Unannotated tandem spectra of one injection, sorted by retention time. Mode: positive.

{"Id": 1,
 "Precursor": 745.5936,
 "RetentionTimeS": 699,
 "MZ": [133.971, 234.230, 243.113, 255.229, 258.253, 283.260, 284.267, 304.970, 309.280, 310.272, 310.299, 311.295, 463.349, 551.504, 609.032, 678.598, 679.606, 745.595],
 "abundance": [1, 1, 1, 1, 1, 2, 1, 1, 1, 1, 1, 1, 1, 1, 1, 1, 1, 100]}

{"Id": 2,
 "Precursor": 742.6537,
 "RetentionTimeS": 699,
 "MZ": [133.973, 147.118, 151.118, 161.016, 179.073, 179.178, 195.015, 249.101, 266.108, 283.263, 308.723, 309.278, 310.287, 311.298, 380.237, 547.037, 623.427, 740.577],
 "abundance": [7, 8, 5, 5, 5, 5, 7, 5, 6, 22, 6, 100, 16, 7, 5, 5, 5, 8]}

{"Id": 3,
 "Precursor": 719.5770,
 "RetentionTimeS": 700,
 "MZ": [719.579],
 "abundance": [100]}

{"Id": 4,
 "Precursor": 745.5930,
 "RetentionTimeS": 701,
 "MZ": [309.280, 745.594],
 "abundance": [1, 100]}

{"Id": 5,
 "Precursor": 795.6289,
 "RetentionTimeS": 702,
 "MZ": [119.997, 218.994, 220.210, 237.001, 239.094, 249.106, 287.136, 287.156, 297.277, 309.273, 311.289, 729.565, 791.629, 792.627, 793.561, 793.635, 793.681, 795.627],
 "abundance": [7, 6, 6, 5, 5, 6, 5, 7, 9, 5, 5, 7, 10, 15, 9, 8, 5, 100]}

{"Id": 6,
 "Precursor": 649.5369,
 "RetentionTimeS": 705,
 "MZ": [649.534],
 "abundance": [100]}

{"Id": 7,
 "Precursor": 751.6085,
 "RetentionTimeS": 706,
 "MZ": [122.060, 167.055, 225.088, 239.089, 245.223, 269.246, 453.223, 467.367, 583.314, 660.447, 674.442, 705.537, 706.502, 747.599, 748.609, 748.671, 749.627, 751.607],
 "abundance": [6, 7, 4, 4, 3, 4, 4, 4, 4, 4, 4, 4, 5, 16, 14, 6, 20, 100]}

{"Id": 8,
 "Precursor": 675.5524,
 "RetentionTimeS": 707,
 "MZ": [113.107, 137.081, 167.989, 176.070, 177.057, 203.132, 250.131, 255.225, 280.268, 283.259, 284.261, 380.040, 395.311, 441.429, 605.511, 673.316, 673.534, 675.552],
 "abundance": [1, 1, 1, 1, 1, 1, 1, 3, 1, 2, 1, 1, 1, 1, 1, 1, 1, 100]}

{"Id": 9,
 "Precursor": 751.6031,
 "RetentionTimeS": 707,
 "MZ": [127.088, 149.131, 199.043, 273.114, 283.259, 298.288, 302.162, 312.289, 320.300, 353.228, 421.172, 453.211, 454.219, 681.260, 747.599, 748.594, 749.627, 751.604],
 "abundance": [4, 3, 3, 3, 3, 3, 4, 3, 4, 4, 3, 3, 4, 3, 5, 8, 17, 100]}

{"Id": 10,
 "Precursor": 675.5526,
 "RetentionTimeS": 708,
 "MZ": [133.972, 197.139, 202.003, 283.262, 284.266, 297.145, 305.172, 309.272, 402.330, 421.288, 632.944, 673.591, 675.553],
 "abundance": [1, 1, 1, 1, 1, 1, 1, 1, 1, 1, 1, 1, 100]}

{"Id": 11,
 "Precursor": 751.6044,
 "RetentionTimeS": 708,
 "MZ": [135.114, 139.113, 167.054, 170.112, 207.013, 239.097, 298.287, 309.285, 451.101, 453.220, 479.312, 491.319, 733.493, 747.601, 748.553, 748.613, 749.624, 751.606],
 "abundance": [2, 2, 2, 2, 2, 2, 2, 2, 2, 3, 2, 2, 2, 5, 2, 6, 11, 100]}

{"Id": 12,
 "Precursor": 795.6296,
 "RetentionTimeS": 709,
 "MZ": [123.040, 149.041, 199.095, 199.154, 227.051, 240.138, 266.106, 283.264, 298.292, 392.218, 461.327, 536.236, 555.297, 717.035, 734.534, 792.322, 793.641, 795.633],
 "abundance": [3, 4, 3, 4, 3, 3, 3, 11, 3, 3, 3, 3, 2, 3, 3, 3, 7, 100]}

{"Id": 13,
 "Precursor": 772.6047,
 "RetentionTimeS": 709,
 "MZ": [133.097, 175.149, 201.045, 217.192, 225.050, 297.279, 299.069, 305.243, 311.190, 361.285, 587.489, 641.953, 704.616, 705.618, 706.633, 726.600, 769.630, 769.685],
 "abundance": [4, 5, 4, 4, 5, 5, 4, 4, 4, 4, 4, 3, 100, 53, 9, 5, 4, 4]}

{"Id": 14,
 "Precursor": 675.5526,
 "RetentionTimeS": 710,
 "MZ": [105.067, 136.058, 193.175, 201.076, 283.262, 309.282, 327.223, 331.145, 347.161, 425.114, 479.209, 607.002, 675.553],
 "abundance": [1, 1, 1, 1, 1, 1, 1, 1, 1, 1, 1, 1, 100]}

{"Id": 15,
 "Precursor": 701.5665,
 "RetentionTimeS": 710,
 "MZ": [133.969, 163.002, 175.032, 181.132, 197.016, 272.118, 274.034, 283.267, 307.264, 309.297, 311.294, 331.253, 406.363, 451.299, 551.389, 584.958, 699.457, 701.567],
 "abundance": [2, 1, 1, 1, 1, 2, 2, 2, 2, 1, 3, 2, 1, 1, 1, 1, 1, 100]}

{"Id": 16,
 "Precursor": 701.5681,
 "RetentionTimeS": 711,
 "MZ": [105.069, 147.115, 203.021, 223.121, 233.082, 243.071, 248.132, 281.243, 287.202, 293.102, 309.288, 327.088, 363.183, 421.320, 478.281, 622.023, 633.540, 701.567],
 "abundance": [2, 1, 1, 1, 1, 1, 1, 2, 1, 1, 2, 1, 1, 1, 1, 1, 1, 100]}

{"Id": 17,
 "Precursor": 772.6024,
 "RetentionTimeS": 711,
 "MZ": [95.080, 175.119, 176.062, 197.122, 201.158, 221.139, 295.235, 309.283, 339.042, 343.216, 494.386, 665.521, 704.354, 704.613, 705.625, 706.622, 723.430, 772.605],
 "abundance": [7, 6, 5, 5, 6, 6, 8, 15, 7, 6, 6, 6, 7, 100, 59, 34, 6, 10]}

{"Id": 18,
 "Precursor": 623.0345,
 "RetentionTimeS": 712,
 "MZ": [131.087, 208.968, 309.950, 311.956, 331.952, 391.975, 393.965, 413.976, 415.963, 455.994, 457.986, 475.985, 477.974, 478.005, 540.013, 558.033, 619.520, 623.035],
 "abundance": [14, 15, 16, 14, 25, 18, 15, 28, 24, 21, 20, 20, 19, 20, 100, 35, 15, 58]}

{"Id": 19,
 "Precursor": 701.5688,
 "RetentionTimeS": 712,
 "MZ": [133.064, 167.086, 191.033, 194.915, 211.094, 235.131, 262.038, 264.986, 305.255, 310.301, 311.285, 333.190, 386.949, 534.496, 616.953, 620.966, 699.513, 701.569],
 "abundance": [1, 1, 1, 1, 1, 1, 1, 1, 1, 1, 1, 1, 1, 1, 1, 1, 1, 100]}

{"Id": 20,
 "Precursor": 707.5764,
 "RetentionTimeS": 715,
 "MZ": [111.115, 152.056, 166.090, 187.030, 210.116, 253.067, 283.260, 292.302, 297.276, 384.259, 495.259, 551.347, 607.398, 608.407, 703.576, 704.572, 705.604, 707.577],
 "abundance": [3, 2, 3, 3, 2, 3, 3, 2, 3, 3, 6, 3, 2, 3, 3, 6, 8, 100]}

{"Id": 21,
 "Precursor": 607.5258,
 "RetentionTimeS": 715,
 "MZ": [111.078, 123.120, 153.061, 268.996, 282.274, 296.302, 310.309, 311.314, 327.225, 329.243, 337.201, 353.147, 406.033, 521.964, 578.257, 604.553, 605.513, 607.525],
 "abundance": [5, 5, 3, 3, 6, 4, 13, 4, 11, 4, 3, 3, 3, 3, 3, 3, 9, 100]}

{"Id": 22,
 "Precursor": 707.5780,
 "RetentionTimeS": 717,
 "MZ": [133.974, 170.030, 185.010, 228.985, 231.042, 285.256, 298.282, 311.293, 423.349, 552.333, 607.386, 663.467, 703.552, 704.587, 705.492, 705.594, 705.648, 707.583],
 "abundance": [2, 2, 2, 2, 2, 2, 3, 3, 2, 3, 2, 5, 2, 5, 2, 5, 2, 100]}

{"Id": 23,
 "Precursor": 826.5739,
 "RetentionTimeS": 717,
 "MZ": [95.082, 112.072, 121.104, 123.076, 124.089, 147.047, 149.126, 162.089, 176.071, 180.101, 181.102, 251.166, 265.084, 310.287, 318.119, 319.173, 555.037, 759.597],
 "abundance": [6, 9, 6, 6, 8, 6, 9, 19, 8, 100, 10, 10, 8, 6, 6, 7, 6, 7]}

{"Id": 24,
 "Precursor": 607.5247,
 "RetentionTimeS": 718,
 "MZ": [123.114, 133.977, 227.025, 282.279, 283.262, 309.288, 329.248, 336.975, 437.187, 604.557, 605.465, 605.510, 607.530],
 "abundance": [8, 7, 5, 9, 6, 6, 5, 5, 6, 5, 7, 13, 100]}

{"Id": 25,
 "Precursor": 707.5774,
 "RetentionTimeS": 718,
 "MZ": [111.117, 161.014, 187.076, 189.172, 191.063, 247.188, 309.269, 349.977, 424.363, 551.330, 580.415, 608.388, 667.018, 704.589, 705.634],
 "abundance": [40, 41, 60, 67, 26, 26, 31, 37, 27, 28, 29, 26, 31, 100, 31]}

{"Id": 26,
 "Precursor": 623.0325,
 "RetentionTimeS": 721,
 "MZ": [249.896, 287.950, 288.935, 331.954, 351.955, 393.972, 411.991, 414.981, 415.975, 455.988, 457.990, 476.005, 477.990, 540.014, 541.015, 558.016, 559.022, 623.030],
 "abundance": [14, 24, 13, 33, 11, 22, 11, 16, 18, 11, 15, 28, 76, 67, 13, 49, 12, 100]}

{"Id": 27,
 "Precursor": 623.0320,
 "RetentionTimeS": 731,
 "MZ": [269.936, 289.943, 292.921, 333.944, 351.960, 393.970, 413.976, 415.974, 455.990, 457.982, 475.990, 476.992, 477.989, 540.006, 541.007, 558.021, 559.019, 623.032],
 "abundance": [6, 10, 6, 7, 10, 21, 17, 23, 22, 10, 13, 6, 42, 100, 14, 35, 7, 93]}

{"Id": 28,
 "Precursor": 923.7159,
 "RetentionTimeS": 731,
 "MZ": [119.088, 189.089, 257.069, 283.262, 283.973, 300.809, 309.278, 310.283, 311.293, 312.298, 342.773, 372.147, 584.461, 667.650, 859.417, 919.770, 922.006, 923.712],
 "abundance": [3, 2, 3, 6, 3, 3, 7, 5, 8, 5, 3, 3, 3, 2, 3, 3, 3, 100]}

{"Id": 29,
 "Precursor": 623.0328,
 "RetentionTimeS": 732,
 "MZ": [287.947, 289.942, 331.955, 351.962, 353.955, 393.968, 395.967, 413.971, 415.977, 455.988, 457.985, 475.994, 477.991, 540.007, 541.013, 558.017, 559.022, 623.034],
 "abundance": [13, 9, 12, 9, 10, 30, 9, 14, 16, 24, 11, 34, 55, 100, 15, 34, 8, 90]}

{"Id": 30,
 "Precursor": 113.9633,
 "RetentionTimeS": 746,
 "MZ": [100.955, 101.942, 103.946, 107.060],
 "abundance": [100, 52, 75, 98]}

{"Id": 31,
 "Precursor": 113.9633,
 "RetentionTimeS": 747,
 "MZ": [100.956, 101.944, 103.943, 107.061, 108.068],
 "abundance": [81, 36, 100, 47, 88]}

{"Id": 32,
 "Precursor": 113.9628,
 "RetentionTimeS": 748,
 "MZ": [100.959, 104.949, 107.060, 108.071],
 "abundance": [70, 100, 71, 97]}

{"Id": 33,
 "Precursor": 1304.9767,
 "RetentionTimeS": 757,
 "MZ": [238.898, 254.890, 266.910, 356.967, 560.986, 582.011, 602.010, 622.024, 637.934, 681.949, 683.955, 684.944, 685.960, 701.955, 702.960, 703.967, 711.962, 713.947],
 "abundance": [10, 10, 13, 10, 12, 17, 16, 17, 12, 28, 52, 20, 20, 100, 22, 44, 16, 10]}

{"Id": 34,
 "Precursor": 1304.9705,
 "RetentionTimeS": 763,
 "MZ": [562.009, 582.012, 602.050, 622.029, 666.946, 681.952, 683.943, 685.948, 686.965, 701.959, 702.958, 703.964, 704.959, 705.938, 711.959, 713.978, 726.976, 1013.456],
 "abundance": [11, 22, 11, 33, 10, 12, 94, 25, 11, 100, 32, 69, 26, 10, 25, 10, 10, 10]}

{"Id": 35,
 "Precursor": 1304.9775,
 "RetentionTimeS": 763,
 "MZ": [214.917, 562.018, 582.010, 602.032, 622.025, 623.022, 681.949, 682.960, 683.952, 684.964, 685.949, 687.944, 701.959, 702.961, 703.959, 704.984, 711.951, 713.965],
 "abundance": [7, 6, 19, 15, 15, 6, 14, 7, 35, 7, 20, 6, 100, 18, 35, 7, 27, 9]}

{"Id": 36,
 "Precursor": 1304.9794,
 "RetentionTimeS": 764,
 "MZ": [178.971, 582.014, 583.016, 602.021, 603.036, 622.042, 637.951, 663.929, 681.952, 683.960, 685.948, 685.973, 701.961, 702.958, 703.956, 705.995, 711.953, 713.956],
 "abundance": [11, 23, 6, 16, 11, 15, 9, 8, 20, 40, 8, 8, 100, 15, 33, 6, 16, 15]}

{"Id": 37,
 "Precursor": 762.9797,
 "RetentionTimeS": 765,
 "MZ": [178.947, 286.957, 502.024, 505.836, 520.001, 540.010, 602.023, 622.027, 635.956, 675.966, 677.963, 695.973, 696.964, 705.997, 721.961, 722.933, 739.959, 740.978],
 "abundance": [9, 10, 11, 9, 13, 34, 57, 23, 9, 13, 83, 100, 15, 11, 29, 11, 39, 18]}

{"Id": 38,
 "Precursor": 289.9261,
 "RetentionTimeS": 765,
 "MZ": [128.872, 133.967, 143.092, 151.981, 172.858, 174.899, 180.884, 190.872, 192.908, 194.892, 198.892, 210.923, 215.028, 223.917, 226.895, 227.894, 244.113, 261.040],
 "abundance": [9, 14, 10, 11, 21, 16, 9, 10, 13, 10, 13, 38, 7, 8, 100, 21, 8, 7]}

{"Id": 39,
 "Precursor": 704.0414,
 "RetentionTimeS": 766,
 "MZ": [230.895, 266.909, 356.999, 381.976, 416.937, 432.131, 472.995, 498.680, 541.754, 602.034, 622.027, 623.045, 624.034, 644.008, 645.007, 650.759, 659.469, 685.975],
 "abundance": [8, 10, 9, 7, 6, 6, 6, 8, 7, 7, 23, 6, 7, 100, 16, 7, 8, 7]}

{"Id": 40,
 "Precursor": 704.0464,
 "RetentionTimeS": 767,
 "MZ": [135.010, 152.058, 191.952, 210.116, 248.897, 250.944, 278.905, 301.796, 512.005, 530.180, 552.437, 556.825, 566.144, 581.325, 602.018, 622.030, 644.017, 645.016],
 "abundance": [12, 6, 9, 9, 7, 12, 8, 6, 8, 7, 7, 6, 8, 7, 17, 17, 100, 12]}

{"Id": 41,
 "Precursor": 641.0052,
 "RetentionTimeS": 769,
 "MZ": [191.979, 222.954, 224.945, 282.885, 305.027, 336.803, 338.930, 352.945, 354.846, 373.962, 503.794, 519.651, 524.193, 534.423, 535.993, 540.006, 602.020, 622.031],
 "abundance": [18, 25, 22, 36, 17, 25, 23, 20, 22, 25, 19, 21, 20, 17, 20, 26, 100, 69]}

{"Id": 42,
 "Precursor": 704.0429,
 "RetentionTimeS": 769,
 "MZ": [160.003, 230.892, 250.939, 257.917, 287.926, 353.964, 428.770, 487.675, 541.642, 553.935, 570.337, 602.021, 622.039, 644.007, 645.019, 646.025, 655.087, 681.957],
 "abundance": [5, 5, 5, 5, 5, 6, 5, 4, 7, 6, 5, 16, 16, 100, 7, 5, 6, 6]}

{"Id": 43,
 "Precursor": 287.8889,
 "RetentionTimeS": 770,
 "MZ": [156.893, 162.873, 172.860, 174.904, 175.000, 180.886, 186.976, 192.903, 198.891, 206.974, 208.878, 210.922, 213.904, 215.904, 225.898, 226.893, 256.936, 265.871],
 "abundance": [12, 7, 18, 8, 9, 7, 8, 12, 10, 8, 9, 24, 7, 17, 25, 100, 8, 7]}

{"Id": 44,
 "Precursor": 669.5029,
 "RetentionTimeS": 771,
 "MZ": [190.950, 250.939, 262.877, 266.908, 416.957, 436.021, 453.750, 462.651, 518.839, 540.003, 582.018, 600.666, 602.025, 603.030, 622.030, 623.028, 624.047, 641.024],
 "abundance": [3, 3, 3, 3, 3, 4, 3, 3, 4, 6, 3, 3, 11, 3, 100, 11, 3, 3]}

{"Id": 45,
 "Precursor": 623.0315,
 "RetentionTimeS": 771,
 "MZ": [287.948, 289.944, 290.929, 329.959, 331.953, 351.961, 353.954, 393.971, 413.976, 415.972, 455.987, 457.982, 475.993, 477.989, 540.006, 541.009, 558.016, 623.032],
 "abundance": [5, 7, 5, 5, 12, 8, 6, 22, 17, 15, 20, 6, 21, 38, 100, 11, 33, 76]}

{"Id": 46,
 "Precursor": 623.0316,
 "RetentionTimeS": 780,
 "MZ": [289.943, 291.940, 311.949, 331.954, 351.960, 353.955, 373.966, 393.971, 413.977, 415.972, 455.990, 457.984, 475.993, 477.991, 540.008, 541.011, 558.017, 623.033],
 "abundance": [6, 5, 5, 11, 10, 6, 5, 23, 16, 14, 20, 7, 23, 40, 100, 11, 31, 84]}

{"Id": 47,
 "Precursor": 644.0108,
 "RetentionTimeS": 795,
 "MZ": [131.970, 305.033, 328.933, 335.917, 403.797, 441.289, 494.116, 520.024, 539.996, 563.737, 582.012, 599.953, 602.018, 603.042, 619.959, 622.022, 623.046, 644.010],
 "abundance": [5, 5, 9, 5, 5, 7, 5, 8, 7, 6, 5, 6, 38, 5, 9, 7, 7, 100]}

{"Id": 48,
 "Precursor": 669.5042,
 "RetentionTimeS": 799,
 "MZ": [223.061, 228.932, 291.956, 316.894, 333.951, 413.976, 475.932, 476.945, 477.992, 490.900, 539.998, 601.936, 602.026, 622.034, 623.040, 634.826, 640.991, 649.485],
 "abundance": [10, 9, 10, 7, 6, 7, 6, 6, 11, 7, 9, 6, 16, 100, 14, 6, 7, 6]}

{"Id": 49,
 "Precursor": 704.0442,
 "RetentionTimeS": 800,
 "MZ": [131.968, 369.023, 375.315, 384.974, 456.221, 479.784, 582.012, 583.017, 589.716, 602.026, 603.027, 622.010, 644.010, 645.017, 661.392, 661.977, 685.975, 697.976],
 "abundance": [7, 6, 7, 5, 5, 4, 5, 5, 5, 20, 6, 6, 100, 10, 6, 4, 5, 4]}

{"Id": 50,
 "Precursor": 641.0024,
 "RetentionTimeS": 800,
 "MZ": [211.147, 266.925, 271.896, 327.969, 342.926, 372.873, 450.893, 454.183, 517.984, 520.006, 540.006, 597.946, 602.020, 603.022, 604.039, 619.962, 622.019, 637.986],
 "abundance": [14, 17, 15, 15, 12, 14, 20, 13, 14, 31, 13, 13, 100, 16, 13, 13, 15, 17]}

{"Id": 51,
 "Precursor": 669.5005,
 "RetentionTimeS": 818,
 "MZ": [225.034, 319.858, 332.223, 354.956, 355.079, 412.955, 436.767, 477.003, 504.764, 540.005, 585.776, 602.029, 603.030, 622.028, 623.033],
 "abundance": [7, 7, 5, 8, 9, 5, 6, 5, 6, 8, 6, 18, 9, 100, 32]}

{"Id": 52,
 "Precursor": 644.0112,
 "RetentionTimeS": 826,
 "MZ": [152.973, 207.954, 325.936, 329.968, 354.898, 373.976, 386.907, 397.943, 458.972, 516.929, 518.011, 518.822, 518.937, 542.000, 602.036, 617.976, 619.965, 644.013],
 "abundance": [6, 7, 5, 5, 7, 12, 6, 5, 5, 5, 6, 6, 6, 6, 22, 5, 6, 100]}

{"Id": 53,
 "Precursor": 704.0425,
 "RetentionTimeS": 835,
 "MZ": [310.943, 376.840, 401.899, 413.763, 424.987, 456.894, 457.985, 478.006, 499.157, 523.002, 561.078, 582.017, 602.018, 644.010, 645.004, 646.002, 668.972, 685.961],
 "abundance": [5, 6, 8, 5, 5, 6, 7, 5, 7, 5, 5, 6, 17, 100, 9, 5, 7, 5]}

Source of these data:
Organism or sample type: Actinomycetes
Title: T ISH SEVEN STRAIN MODELLING
Repository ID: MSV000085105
